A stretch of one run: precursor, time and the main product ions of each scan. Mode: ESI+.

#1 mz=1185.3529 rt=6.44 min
strong (>30%): 605.5475 790.5569
medium (5-30%): 606.5540 766.5244 791.5154
weak (<5%): 368.4333 649.5308 782.5588 784.5520 790.6342 791.5626 838.5693

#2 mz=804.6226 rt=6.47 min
strong (>30%): 605.5516 746.5715
medium (5-30%): 184.0725 621.4888
weak (<5%): 619.5587 745.4839

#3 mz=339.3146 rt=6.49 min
strong (>30%): 67.0611 71.0830 83.0823 98.1000 102.1303

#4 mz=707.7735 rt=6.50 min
strong (>30%): 340.3911
medium (5-30%): 184.0708 707.7802
weak (<5%): 185.0747 566.5123

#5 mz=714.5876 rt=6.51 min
strong (>30%): 534.5210 696.5786 714.5876
medium (5-30%): 184.0723 250.2499 264.2688 516.5126 552.5320 599.5079
weak (<5%): 325.2875 389.2649 531.5449 655.4689 655.5256 679.5538 696.4912 697.4625 697.5010

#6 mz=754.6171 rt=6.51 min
strong (>30%): 571.5236 695.5177
medium (5-30%): 570.5231 581.5324 613.5193
weak (<5%): 340.3931 580.5475 581.5579 694.5028 694.5284

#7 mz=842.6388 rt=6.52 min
strong (>30%): 657.5756 784.5845
medium (5-30%): 184.0727 701.5498

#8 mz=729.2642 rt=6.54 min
strong (>30%): 184.0752 264.2674 265.2680 548.5256 549.5396 550.5526 566.5415 567.5557
medium (5-30%): 266.2740 311.2484 339.2876 390.2855 535.5215 547.5336 548.5468 551.5380 567.5187 588.5035

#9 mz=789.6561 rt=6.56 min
strong (>30%): 604.5363 731.6010
medium (5-30%): 184.0730 603.5347 605.5478
weak (<5%): 730.4850

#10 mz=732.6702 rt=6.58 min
strong (>30%): 184.0728
medium (5-30%): 185.0759 714.5984
weak (<5%): 124.9994 730.2682

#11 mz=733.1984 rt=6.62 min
strong (>30%): 184.0741
medium (5-30%): 185.0763
weak (<5%): 125.0008 186.0779 592.5484 731.2744 731.6071

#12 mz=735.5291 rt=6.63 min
strong (>30%): 184.0738 185.0763
medium (5-30%): 125.0007 733.2271
weak (<5%): 86.0982 479.3337 496.3403 497.3427

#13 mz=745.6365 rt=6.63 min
strong (>30%): 184.0737 547.5287 565.5400 727.5936
medium (5-30%): 185.0763 264.2689 265.2724 535.5273 546.5266 564.5334
weak (<5%): 236.2383 549.5474 583.5526 604.5319 734.5700

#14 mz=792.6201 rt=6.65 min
strong (>30%): 184.0740 607.5591 651.5366 734.5702
medium (5-30%): 605.5508 606.5541
weak (<5%): 365.3052

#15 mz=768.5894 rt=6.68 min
strong (>30%): 627.5338 768.5797
medium (5-30%): 184.0727
weak (<5%): 579.5400 760.5804

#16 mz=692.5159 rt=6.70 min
strong (>30%): 551.5049 692.5236
medium (5-30%): 577.5235

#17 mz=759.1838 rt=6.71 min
strong (>30%): 184.0728
medium (5-30%): 185.0765 605.5416 734.5934 756.5449 757.5386
weak (<5%): 124.9996 186.0781 478.3441 605.5703 735.5643 756.5887 757.5773 757.6078

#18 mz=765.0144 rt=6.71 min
strong (>30%): 184.0725 185.0771 186.0777
medium (5-30%): 125.0015 187.0789 579.5273 580.5413 623.5040

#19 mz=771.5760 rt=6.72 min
strong (>30%): 591.5518 753.6073 760.5844
medium (5-30%): 184.0726 262.2527 263.2562 573.5431 590.5505 630.5415 723.4967
weak (<5%): 561.5448 572.5400 575.5587 599.5004 609.5651 752.6093 761.5963

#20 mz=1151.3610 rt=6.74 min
strong (>30%): 760.5875 782.5662 1151.3584
medium (5-30%): 184.0734 723.4882 761.5849 783.5680
weak (<5%): 504.3455 577.5231 599.5013 783.5504

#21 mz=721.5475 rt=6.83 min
strong (>30%): 580.5295 721.5493
medium (5-30%): 578.5226 579.5250
weak (<5%): 577.5219 606.5525

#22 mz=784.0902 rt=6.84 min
strong (>30%): 184.0735
medium (5-30%): 185.0778 600.5059 627.5422 724.4988 725.5053 760.5891
weak (<5%): 124.9948 146.9832 578.5214 579.5322 601.5419 627.5624 643.5673 781.1163 782.5540

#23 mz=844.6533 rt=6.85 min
strong (>30%): 786.6026
medium (5-30%): 184.0724 703.5647 844.6526
weak (<5%): 659.5924

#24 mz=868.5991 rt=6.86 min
strong (>30%): 810.6042
medium (5-30%): 184.0734 683.5972 727.5668

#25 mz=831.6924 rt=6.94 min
strong (>30%): 603.5317 831.6885
medium (5-30%): 184.0729 646.5850 744.5551
weak (<5%): 467.3584 604.5315 633.6338 648.5534 651.6365 669.6630 772.5615 773.5999 786.5927 813.6672 813.6937

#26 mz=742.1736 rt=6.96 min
strong (>30%): 601.5195 627.5329 683.5101 724.6068
medium (5-30%): 184.0811 264.2663 278.2823 341.2985 537.5208 537.5338 544.5494 559.5182 562.5508 603.5258 683.4774 724.6454 725.5126 725.5272

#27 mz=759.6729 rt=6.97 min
strong (>30%): 184.0731
weak (<5%): 124.9995 604.5390 741.6082

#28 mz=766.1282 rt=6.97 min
strong (>30%): 625.5172 723.4881
medium (5-30%): 164.0068 184.0740 339.2783 603.5270 603.5570 624.5420 625.5627 723.5212 764.0990
weak (<5%): 185.0763 377.2476 583.4978 627.5259 749.4745

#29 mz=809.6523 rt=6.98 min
strong (>30%): 809.6497
medium (5-30%): 184.0734
weak (<5%): 124.9992 604.5381 625.5242 626.5201 750.5126 791.6423

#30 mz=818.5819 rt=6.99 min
strong (>30%): 633.5826 677.5513 760.5879 818.5893
medium (5-30%): 184.0738

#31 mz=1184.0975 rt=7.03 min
strong (>30%): 1121.0253 1121.3689
medium (5-30%): 289.1508 614.3308 937.1088 937.6120 938.1152 994.1542 994.6614 1050.6943 1051.1978 1088.0067 1124.2501 1124.7288 1173.7732 1174.2683 1178.3773 1178.7172

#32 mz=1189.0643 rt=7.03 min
strong (>30%): 1120.6890 1183.3892 1183.7184
medium (5-30%): 289.1509 937.1120 993.6480 1050.2009 1087.6793 1120.3645 1139.7059 1173.2666 1173.7653 1177.7125 1178.0437 1184.0560 1189.0659
weak (<5%): 614.3347 1087.3445

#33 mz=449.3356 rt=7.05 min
strong (>30%): 59.0628 449.3373
weak (<5%): 368.3403 431.4387

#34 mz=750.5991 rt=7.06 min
strong (>30%): 553.5100 750.5999
medium (5-30%): 184.0731 313.2752 314.2772 315.2813 361.2736 387.2883 390.2776 551.5081 552.5103 571.5204 609.5283
weak (<5%): 185.0765 186.0784 364.2625 569.5113 570.5145

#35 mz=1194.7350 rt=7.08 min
strong (>30%): 1120.6938 1183.3873 1183.7216
medium (5-30%): 289.1504 937.1077 1050.1924 1120.3621 1173.2693 1173.7634 1184.0681 1189.4050
weak (<5%): 614.3262 1087.6648 1123.7427 1124.2256 1161.6134 1177.7124 1189.0557

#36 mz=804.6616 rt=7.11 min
strong (>30%): 746.6063
medium (5-30%): 184.0724 804.6544
weak (<5%): 619.5656

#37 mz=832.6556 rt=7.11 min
strong (>30%): 774.6035
medium (5-30%): 184.0745
weak (<5%): 633.5558 647.5959 649.5014 649.5247 747.6052 773.4922 774.6788 814.6390

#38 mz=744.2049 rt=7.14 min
strong (>30%): 603.5334
medium (5-30%): 184.0726

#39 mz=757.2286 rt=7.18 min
strong (>30%): 264.2681 265.2699 575.5590 576.5625 577.5783 587.5355 588.5433 594.5660 595.5781 616.5654
medium (5-30%): 266.2719 339.2892 564.5536 593.5667 594.5972 595.6127 614.5579 615.5569

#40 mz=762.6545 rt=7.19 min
strong (>30%): 184.0728
medium (5-30%): 124.9998 510.3544 760.1668
weak (<5%): 86.0978 185.0744 492.3448 579.5325

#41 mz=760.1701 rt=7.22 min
strong (>30%): 184.0734
medium (5-30%): 185.0759
weak (<5%): 125.0001

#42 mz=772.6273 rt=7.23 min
strong (>30%): 754.6192 772.6230
medium (5-30%): 184.0732 264.2683 574.5561 592.5662
weak (<5%): 252.2683 562.5538 576.5715 610.5779 631.5563

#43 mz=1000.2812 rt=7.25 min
strong (>30%): 1000.2863
medium (5-30%): 371.1045 445.1186 965.2489
weak (<5%): 282.0569 355.0685 356.0609 357.0594 371.0885 429.0764 429.0950 430.0852 431.0998 503.1160 504.1105 611.5201 732.5133 965.2085

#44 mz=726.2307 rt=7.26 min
strong (>30%): 339.2910 388.2616 585.5231
medium (5-30%): 264.2650 337.2757 364.2505 390.2802 390.2939 584.5582 585.4976 683.5006
weak (<5%): 95.0796 263.2323 337.2598 363.3083 390.2643 392.2899 587.5240

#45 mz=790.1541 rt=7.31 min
strong (>30%): 184.0737
medium (5-30%): 185.0763
weak (<5%): 125.0002 186.0778 605.5486

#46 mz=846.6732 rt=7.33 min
strong (>30%): 788.6151
medium (5-30%): 184.0729 846.6617

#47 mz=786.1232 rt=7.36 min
strong (>30%): 184.0728
medium (5-30%): 767.6505 768.6530
weak (<5%): 125.0000 185.0756 588.5756 728.5687 768.6260

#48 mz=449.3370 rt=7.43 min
strong (>30%): 59.0627 449.3307
medium (5-30%): 419.3184 431.4024
weak (<5%): 326.3810

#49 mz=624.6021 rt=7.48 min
strong (>30%): 606.5802 624.6092
medium (5-30%): 59.0621 264.2691 588.5699
weak (<5%): 250.2554 252.2617 282.2772 327.2610 353.2688 379.2805 381.3016 512.2767 519.4330 547.4714 548.5348 566.5541 576.5754

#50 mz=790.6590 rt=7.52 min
strong (>30%): 184.0732 264.2683 605.5502 610.5917
medium (5-30%): 185.0761 186.0784 262.2518 612.6096 628.6002
weak (<5%): 788.1021

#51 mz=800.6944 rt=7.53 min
strong (>30%): 620.5990 638.6085
medium (5-30%): 184.0733 602.5870
weak (<5%): 185.0771 282.2787 356.3519 659.5819 782.6461

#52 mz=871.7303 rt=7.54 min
strong (>30%): 686.6160 687.6271
medium (5-30%): 685.6151 788.6175 813.6860
weak (<5%): 184.0726

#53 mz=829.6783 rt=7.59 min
strong (>30%): 794.6475 829.6710
medium (5-30%): 184.0723 614.5846 632.5948 649.6349 667.6445 812.6580
weak (<5%): 167.1546 262.2506 602.5823 647.6189 648.6156 650.5963 650.6166 666.6450 769.5104 811.6915

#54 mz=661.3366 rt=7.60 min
strong (>30%): 339.2890 340.2924 626.5276 644.5305
medium (5-30%): 203.1810 269.2248 270.2302 287.2371 288.2418 313.2730 314.2723 361.2727 362.2764 387.2869
weak (<5%): 133.0994 189.1669 204.1823 388.2879

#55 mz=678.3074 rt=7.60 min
strong (>30%): 580.5234 661.4383 663.4480
medium (5-30%): 353.2132 495.2588 496.2680 551.3165 551.3588 563.5136 563.5471 607.3765 607.3975
weak (<5%): 551.3422 643.5220

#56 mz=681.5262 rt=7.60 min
strong (>30%): 608.3922 664.4549
medium (5-30%): 439.2017 440.2054 495.2635 496.2674 551.3262 552.3294 607.3889 663.4540 665.5397 665.9446 666.3440 666.5331
weak (<5%): 383.1405 384.1438 662.3384 666.1602

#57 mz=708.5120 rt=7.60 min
strong (>30%): 551.3304 607.3921 663.4545 708.5120
medium (5-30%): 439.2072 495.2654

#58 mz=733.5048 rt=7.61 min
strong (>30%): 733.5131
medium (5-30%): 71.0622 184.0732 340.2919 341.2968 592.5618
weak (<5%): 185.0755 339.2877 342.2966 367.3249 368.3259 369.3259 392.2896 393.2961 394.3038 395.2971 591.5531 731.1901

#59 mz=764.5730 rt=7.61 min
strong (>30%): 102.1286 663.4546 764.5729
medium (5-30%): 495.2674 551.3295 607.3926
weak (<5%): 184.0741 439.2049

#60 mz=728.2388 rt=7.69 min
strong (>30%): 339.2892 390.2775 587.5401
medium (5-30%): 462.2987
weak (<5%): 292.2977 337.2722 687.4490 710.5686

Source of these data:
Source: Mus musculus
Study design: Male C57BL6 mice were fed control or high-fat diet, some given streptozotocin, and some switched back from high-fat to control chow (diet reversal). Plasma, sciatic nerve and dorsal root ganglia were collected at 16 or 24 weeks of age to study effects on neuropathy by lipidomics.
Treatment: control diet
Strain: C57BL/6
Time: 24 weeks of age
Material: dorsal root ganglia
Project: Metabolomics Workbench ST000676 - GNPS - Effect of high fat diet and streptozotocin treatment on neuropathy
